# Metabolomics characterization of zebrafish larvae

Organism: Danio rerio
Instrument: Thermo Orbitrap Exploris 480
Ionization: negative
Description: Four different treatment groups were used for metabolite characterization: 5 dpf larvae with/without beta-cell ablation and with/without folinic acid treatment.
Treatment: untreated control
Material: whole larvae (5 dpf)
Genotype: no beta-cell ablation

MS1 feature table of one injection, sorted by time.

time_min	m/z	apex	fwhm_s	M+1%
2.19	339.254	7.5e4	7	-
2.19	294.168	6.1e4	4	-
2.20	301.121	7.5e5	7	14
2.20	213.186	7.3e5	5	13
2.20	299.259	6.0e5	5	16
2.20	283.228	5.5e5	8	17
2.20	322.169	5.4e5	16	20
2.20	591.390	5.2e5	7	34
2.20	351.221	4.9e5	4	-
2.20	270.207	4.2e5	6	-
2.20	281.212	2.6e5	5	-
2.20	249.186	2.6e5	7	-
2.20	296.231	2.2e5	6	-
2.20	357.150	2.1e5	7	-
2.20	348.149	2.1e5	8	-
2.20	442.190	2.0e5	6	-
2.20	193.123	1.9e5	4	-
2.20	325.238	1.8e5	8	-
2.20	389.091	1.6e5	4	-
2.20	322.239	1.6e5	9	-
2.20	339.290	1.6e5	8	-
2.20	309.207	1.6e5	7	-
2.20	193.160	1.5e5	6	-
2.20	251.165	1.5e5	13	-
2.20	79.958	1.4e5	7	-
2.20	215.129	1.1e5	10	-
2.20	180.034	1.1e5	5	-
2.20	313.202	1.1e5	12	-
2.20	325.275	1.1e5	7	-
2.20	485.068	1.0e5	5	-
2.20	406.227	9.5e4	6	-
2.20	246.008	9.4e4	3	-
2.20	117.929	9.3e4	24	-
2.20	341.233	8.9e4	4	-
2.20	110.000	7.4e4	50	-
2.20	484.237	7.2e4	5	-
2.20	251.202	7.0e4	6	-
2.20	323.221	7.0e4	3	-
2.22	577.375	7.4e5	4	37
2.22	227.997	7.3e5	4	-
2.22	372.053	7.0e5	6	18
2.22	305.249	6.4e5	7	17
2.22	313.181	5.4e5	5	-
2.22	164.074	4.2e5	7	-
2.22	431.265	3.7e5	5	29
2.22	257.176	3.6e5	5	-
2.22	267.233	3.5e5	6	21
2.22	445.280	3.4e5	5	30
2.22	220.147	3.4e5	4	-
2.22	767.487	2.7e5	5	41
2.22	207.139	2.5e5	7	-
2.22	246.081	2.1e5	6	-
2.22	365.269	2.1e5	9	-
2.22	267.160	2.0e5	14	-
2.22	793.502	1.8e5	9	73
2.22	307.954	1.6e5	4	-
2.22	403.066	1.4e5	7	-
2.22	153.982	1.4e5	5	-
2.22	389.068	1.3e5	5	-
2.22	383.281	1.3e5	5	-
2.22	144.923	1.3e5	5	-
2.22	331.149	1.2e5	3	-
2.22	443.265	9.0e4	3	-
2.22	112.988	8.6e4	15	-
2.22	194.046	6.6e4	7	-
2.23	336.185	6.9e5	8	18
2.23	189.052	6.4e5	6	-
2.23	375.052	6.1e5	5	-
2.23	260.060	4.4e5	5	-
2.23	136.892	4.2e5	14	-
2.23	215.165	3.4e5	5	-
2.23	301.238	3.2e5	7	-
2.23	253.181	3.0e5	7	-
2.23	388.156	2.9e5	5	27
2.23	281.176	2.6e5	10	-
2.23	244.138	2.5e5	5	-
2.23	355.264	2.4e5	6	-
2.23	185.155	2.3e5	9	-
2.23	264.091	2.2e5	4	-
2.23	297.207	1.7e5	8	-
2.23	417.159	1.6e5	5	-
2.23	321.063	1.6e5	7	-
2.23	370.133	1.5e5	5	-
2.23	100.934	1.3e5	6	-
2.23	160.935	1.1e5	7	-
2.23	201.150	1.1e5	14	-
2.23	216.854	1.0e5	8	-
2.23	285.244	1.0e5	5	-
2.23	197.155	9.6e4	8	-
2.23	132.900	8.4e4	11	-
2.23	226.989	8.4e4	3	-
2.23	144.049	7.7e4	5	-
2.23	197.009	6.9e4	5	-
2.24	630.486	3.0e5	5	47
2.24	350.161	2.0e5	5	-
2.24	440.211	1.8e5	9	-
2.24	339.181	1.7e5	8	-
2.24	309.041	1.0e5	4	-
2.24	285.126	9.7e4	7	-
2.25	267.091	6.9e5	5	-
2.25	555.272	6.9e5	6	35
2.25	545.279	6.2e5	5	30
2.25	291.160	5.7e5	7	-
2.25	225.150	4.2e5	9	-
2.25	221.082	2.8e5	7	-
2.25	366.193	2.6e5	12	-
2.25	307.192	2.1e5	9	-
2.25	236.096	2.1e5	7	-
2.25	256.065	2.1e5	7	-
2.25	299.186	2.0e5	16	-
2.25	307.155	1.9e5	10	-
2.25	359.167	1.9e5	9	-
2.25	621.400	1.8e5	8	48
2.25	326.205	1.7e5	10	-
2.25	239.165	1.7e5	10	-
2.25	392.211	1.3e5	10	-
2.25	94.013	9.7e4	25	-
2.25	194.082	7.7e4	4	-
2.25	631.226	6.8e4	4	-
2.26	356.171	5.3e5	5	23
2.26	323.186	4.3e5	7	-
2.26	211.134	4.2e5	7	-
2.26	434.266	2.8e5	7	-
2.26	115.004	2.6e5	7	-
2.26	129.019	1.5e5	6	-
2.26	399.007	1.5e5	5	-
2.26	277.144	1.5e5	8	-
2.26	247.134	1.2e5	7	-
2.26	237.150	1.1e5	11	-
2.26	386.176	1.0e5	9	-
2.26	289.181	7.7e4	7	-
2.26	174.982	6.8e4	5	-
2.27	165.041	4.8e5	7	-
2.27	315.197	4.5e5	5	-
2.27	295.155	4.3e5	7	-
2.27	290.050	3.7e5	5	-
2.27	324.254	3.3e5	17	-
2.27	241.108	2.8e5	7	-
2.27	132.827	2.0e5	6	-
2.27	255.103	1.8e5	7	-
2.27	293.049	1.7e5	5	-
2.27	668.402	1.5e5	4	-
2.27	324.181	1.2e5	7	-
2.27	267.071	1.1e5	5	-
2.27	132.823	9.7e4	5	-
2.27	219.103	7.6e4	7	-
2.28	247.044	7.1e5	5	-
2.28	297.047	3.2e5	6	33
2.28	216.562	2.4e5	6	28
2.28	191.108	2.1e5	24	-
2.28	210.150	1.8e5	5	-
2.28	199.018	1.0e5	4	-
2.28	543.262	1.0e5	4	-
2.28	137.892	6.6e4	8	-
2.29	233.155	4.3e5	9	21
2.29	313.239	4.2e5	9	20
2.29	151.113	3.6e5	5	-
2.29	279.160	3.5e5	11	20
2.29	388.179	3.2e5	8	17
2.29	241.057	2.2e5	6	-
2.29	162.914	1.2e5	8	-
2.29	282.065	1.0e5	5	-
2.29	87.009	9.4e4	8	-
2.29	352.177	9.0e4	6	-
2.29	267.102	7.4e4	5	-
2.29	315.127	6.3e4	7	-
2.31	269.176	4.3e5	12	21
2.31	195.103	3.2e5	5	-
2.31	297.171	3.1e5	21	-
2.31	240.059	2.7e5	5	-
2.31	193.087	2.7e5	8	-
2.31	158.061	2.6e5	11	-
2.31	257.212	2.4e5	5	-
2.31	110.976	2.4e5	7	-
2.31	138.020	2.0e5	5	-
2.31	302.088	2.0e5	6	-
2.31	616.277	1.7e5	6	-
2.31	220.088	1.6e5	5	-
2.31	177.092	1.4e5	6	-
2.31	206.155	1.2e5	5	-
2.31	315.012	1.0e5	5	-
2.31	152.035	9.8e4	5	-
2.31	266.071	9.5e4	4	-
2.31	373.045	8.8e4	7	-
2.31	623.416	8.7e4	6	-
2.31	480.244	7.9e4	4	-
2.32	311.186	5.0e5	11	21
2.32	292.122	4.8e5	5	-
2.32	347.996	2.6e5	5	-
2.32	146.966	2.5e5	10	-
2.32	173.495	2.2e5	5	-
2.32	234.081	2.1e5	9	-
2.32	317.212	2.1e5	5	-
2.32	167.108	2.1e5	9	-
2.32	248.166	1.6e5	6	-
2.32	209.096	1.5e5	9	-
2.32	153.128	1.5e5	5	-
2.32	431.184	1.4e5	7	-
2.32	285.171	1.3e5	13	-
2.32	221.118	1.2e5	6	-
2.32	415.234	1.2e5	5	-
2.32	456.203	1.2e5	5	-
2.32	372.166	1.1e5	7	-
2.32	179.108	9.1e4	6	-
2.32	390.195	8.8e4	7	-
2.32	331.264	7.7e4	6	-
2.32	83.014	7.1e4	5	-
2.32	171.066	6.8e4	11	-
2.33	299.223	2.0e5	7	-
2.33	332.038	1.9e5	6	-
2.33	554.203	1.2e5	6	-
2.33	371.244	9.9e4	5	-
2.33	483.273	9.7e4	5	-
2.33	280.122	8.9e4	6	-
2.33	517.283	7.3e4	3	-
2.33	251.071	7.1e4	6	-
2.33	341.197	6.5e4	12	-
2.34	428.184	4.9e5	6	24
2.34	254.049	4.9e5	5	-
2.34	448.174	2.6e5	5	-
2.34	196.134	2.2e5	4	-
2.34	316.123	2.0e5	6	-
2.34	316.140	1.5e5	5	-
2.34	190.949	9.4e4	7	-
2.34	235.098	7.2e4	7	-
2.34	250.092	7.0e4	5	-
2.34	380.210	6.3e4	4	-
2.34	331.191	6.1e4	7	-
2.35	169.087	4.8e5	7	-
2.35	243.197	3.4e5	6	-
2.35	403.234	3.0e5	9	-
2.35	231.008	2.0e5	5	-
2.35	155.071	1.7e5	14	-
2.35	452.214	1.1e5	5	-
2.35	188.952	1.1e5	9	-
2.35	158.993	8.5e4	8	-
2.35	252.161	7.4e4	5	-
2.35	149.061	7.2e4	5	-
2.36	243.087	2.7e5	5	-
2.36	182.046	1.8e5	5	-
2.36	337.250	1.8e5	7	-
2.36	330.138	1.4e5	6	-
2.36	475.234	7.3e4	3	-
2.36	135.043	6.1e4	9	-
2.37	444.187	7.4e5	4	20
2.37	389.218	6.1e5	9	24
2.37	852.482	6.0e5	7	62
2.37	756.611	5.6e5	10	-
2.37	220.065	4.2e5	8	-
2.37	249.088	3.8e5	5	-
2.37	328.043	3.2e5	4	-
2.37	192.067	3.2e5	5	-
2.37	97.612	2.7e5	7	-
2.37	300.055	2.6e5	4	-
2.37	719.465	2.4e5	20	46
2.37	263.023	2.2e5	4	-
2.37	215.346	2.1e5	8	-
2.37	97.724	1.6e5	7	-
2.37	199.098	1.6e5	6	-
2.37	785.638	1.4e5	13	-
2.37	336.148	1.4e5	5	-
2.37	315.254	1.4e5	7	-
2.37	299.150	9.5e4	15	-
2.37	217.145	9.0e4	5	-
2.37	268.155	7.6e4	9	-
2.37	339.265	7.5e4	6	-
2.37	332.117	7.2e4	5	-
2.37	296.114	7.1e4	4	-
2.37	97.610	6.6e4	5	-
2.38	180.067	5.9e5	5	-
2.38	269.249	5.6e5	15	-
2.38	755.607	2.3e5	11	-
2.38	323.022	1.5e5	8	39
2.38	249.023	1.3e5	6	-
2.38	253.108	1.3e5	5	-
2.38	252.088	1.3e5	5	-
2.38	795.517	1.2e5	11	-
2.38	387.202	1.2e5	9	-
2.38	401.218	1.2e5	7	-
2.38	243.160	1.2e5	6	-
2.38	754.604	1.2e5	10	-
2.38	285.134	1.1e5	17	-
2.38	745.503	1.1e5	11	-
2.38	215.129	1.1e5	7	-
2.38	225.025	9.9e4	12	-
2.38	162.056	9.6e4	6	-
2.38	784.633	9.4e4	4	-
2.38	97.836	8.1e4	5	-
2.38	337.238	8.0e4	16	-
2.38	299.114	7.7e4	3	-
2.38	395.244	7.6e4	3	-
2.38	301.166	7.5e4	9	-
2.38	357.228	6.5e4	3	-
2.38	179.038	6.4e4	15	-
2.38	195.066	6.2e4	7	-
2.38	272.114	6.0e4	3	-
2.38	481.236	5.9e4	4	-
2.38	75.009	5.9e4	5	-
2.39	187.134	2.9e5	5	-
2.39	216.031	2.9e5	5	-
2.39	241.039	2.8e5	5	-
2.39	400.144	1.6e5	6	-
2.39	178.051	1.5e5	7	-
2.39	156.060	8.0e4	5	-
2.39	121.016	7.5e4	26	-
2.39	173.025	7.4e4	5	-
2.39	169.048	7.4e4	3	-
2.39	177.056	6.0e4	4	-
2.41	241.145	5.6e5	15	18
2.41	121.030	4.5e5	8	-
2.41	444.275	3.5e5	7	27
2.41	397.187	1.4e5	5	-
2.41	224.028	1.2e5	13	-
2.41	135.045	6.4e4	3	-
2.42	285.207	6.2e5	7	19
2.42	417.228	4.1e5	6	30
2.42	144.045	3.3e5	5	-
2.42	209.554	3.3e5	7	25
2.42	364.180	1.5e5	9	-
2.42	182.119	1.5e5	5	-
2.42	152.043	7.0e4	3	-
2.43	327.145	7.8e4	9	-
2.44	127.001	5.6e5	5	-
2.44	294.138	4.3e5	14	-
2.44	318.022	2.7e5	4	-
2.44	503.207	2.2e5	7	39
2.44	229.181	2.2e5	7	-
2.44	164.035	1.2e5	4	-
2.44	223.076	1.1e5	3	-
2.44	447.275	9.7e4	6	-
2.44	253.075	9.4e4	7	-
2.44	357.280	9.3e4	13	-
2.44	267.124	8.8e4	15	-
2.44	678.297	8.3e4	7	-
2.44	370.260	8.2e4	7	-
2.44	295.264	8.1e4	7	-
2.44	378.195	8.1e4	13	-
2.44	377.236	7.3e4	9	-
2.44	301.130	6.8e4	7	-
2.44	240.045	6.0e4	3	-
2.44	181.070	6.0e4	5	-
2.45	308.154	7.0e5	7	17
2.45	133.992	5.6e5	6	-
2.45	199.134	5.5e5	12	12
2.45	375.202	5.4e5	6	22
2.45	116.929	5.3e5	9	-
2.45	154.991	3.6e5	4	-
2.45	146.025	3.2e5	6	-
2.45	306.138	3.0e5	9	14
2.45	307.264	2.6e5	14	28
2.45	257.103	2.4e5	7	-
2.45	150.002	2.3e5	6	-
2.45	425.182	2.2e5	5	-
2.45	201.113	1.8e5	5	-
2.45	830.497	1.8e5	7	54
2.45	354.059	1.3e5	5	-
2.45	156.987	1.3e5	4	-
2.45	357.221	1.1e5	9	-
2.45	373.187	1.1e5	11	-
2.45	489.192	9.7e4	5	-
2.45	444.081	9.4e4	4	-
2.45	318.175	9.1e4	9	-
2.45	334.133	8.8e4	12	-
2.45	165.023	7.9e4	18	-
2.45	244.028	7.3e4	7	-
2.45	461.292	7.1e4	7	-
2.45	298.174	6.6e4	5	-
2.46	422.076	2.4e5	5	-
2.46	396.275	1.6e5	7	33
2.46	771.518	1.5e5	9	40
2.46	409.236	1.4e5	5	-
2.46	395.208	7.7e4	3	-
2.46	830.610	7.5e4	9	-
2.46	281.097	6.7e4	5	-
2.46	832.602	6.4e4	8	-
2.46	535.197	6.2e4	3	-
2.47	281.060	2.6e5	4	-
2.47	363.202	1.5e5	6	-
2.47	279.042	1.5e5	5	-
2.47	206.155	1.3e5	5	-
2.47	393.312	8.0e4	9	-
2.47	364.143	5.9e4	5	-
2.49	214.029	6.5e5	5	12
2.49	152.033	6.4e5	6	-
2.49	311.071	6.2e5	4	-
2.49	498.289	5.5e5	5	23
2.49	407.274	4.4e5	5	25
2.49	780.482	3.1e5	6	63
2.49	772.633	2.9e5	9	-
2.49	365.164	2.9e5	4	-
2.49	255.081	2.6e5	6	-
2.49	163.986	2.5e5	4	-
2.49	362.164	2.3e5	5	-
2.49	270.207	2.1e5	5	-
2.49	250.959	1.7e5	3	-
2.49	327.218	1.6e5	19	-
2.49	89.612	1.6e5	5	-
2.49	363.992	1.6e5	4	-
2.49	270.252	1.2e5	19	-
2.49	349.275	1.1e5	11	-
